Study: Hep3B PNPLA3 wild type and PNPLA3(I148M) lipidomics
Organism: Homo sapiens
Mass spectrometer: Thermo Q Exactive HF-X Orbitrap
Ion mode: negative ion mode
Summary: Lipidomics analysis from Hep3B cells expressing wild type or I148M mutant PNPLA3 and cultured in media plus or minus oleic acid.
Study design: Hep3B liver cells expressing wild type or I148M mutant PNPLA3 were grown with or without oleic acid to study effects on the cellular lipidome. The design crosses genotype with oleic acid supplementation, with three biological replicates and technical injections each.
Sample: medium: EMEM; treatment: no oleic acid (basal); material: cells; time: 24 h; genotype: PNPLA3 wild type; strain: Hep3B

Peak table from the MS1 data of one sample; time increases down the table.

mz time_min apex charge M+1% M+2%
972.7361 16.71 1.1e5 1 72 -
1341.2438 16.71 1.1e5 - - -
830.5927 16.71 7.8e4 1 70 -
975.6332 16.71 6.8e4 - - -
744.6139 16.72 2.7e5 - - -
654.6057 16.72 1.3e5 1 44 -
1086.7288 16.72 1.1e5 1 66 -
1330.2109 16.72 7.8e4 - - -
1117.6247 16.72 5.8e4 - - -
553.5215 16.72 4.7e4 - - -
302.8299 16.72 4.6e4 - - -
914.6668 16.74 3.2e5 1 30 -
981.6505 16.74 1.6e5 1 90 -
241.9960 16.74 1.1e5 - - -
722.5910 16.74 9.4e4 - - -
1194.8104 16.74 7.0e4 - - -
372.9015 16.74 4.6e4 - - -
786.6583 16.75 1.1e5 - - -
1049.6384 16.75 9.4e4 1 51 -
959.6557 16.75 4.6e4 - - -
1125.8482 16.77 6.6e4 1 96 -
1001.8426 16.77 6.3e4 - - -
868.6890 16.77 5.0e4 - - -
732.5921 16.77 4.7e4 1 48 -
836.6167 16.79 3.1e5 1 56 -
826.6775 16.79 2.8e5 1 58 19
940.6711 16.79 2.6e5 1 55 -
991.9028 16.79 1.3e5 1 78 -
1059.8915 16.79 1.2e5 1 69 -
862.6575 16.79 8.4e4 1 58 61
650.5175 16.79 4.6e4 - - -
812.5858 16.79 4.5e4 - - -
742.6319 16.79 4.1e4 - - -
785.6523 16.80 2.3e5 - - -
858.6273 16.80 6.2e4 - - -
758.6075 16.82 1.7e5 1 48 -
723.5936 16.82 6.9e4 1 46 -
900.6520 16.82 5.3e4 - - -
762.6008 16.83 1.8e5 - - -
1182.8091 16.83 9.4e4 1 71 -
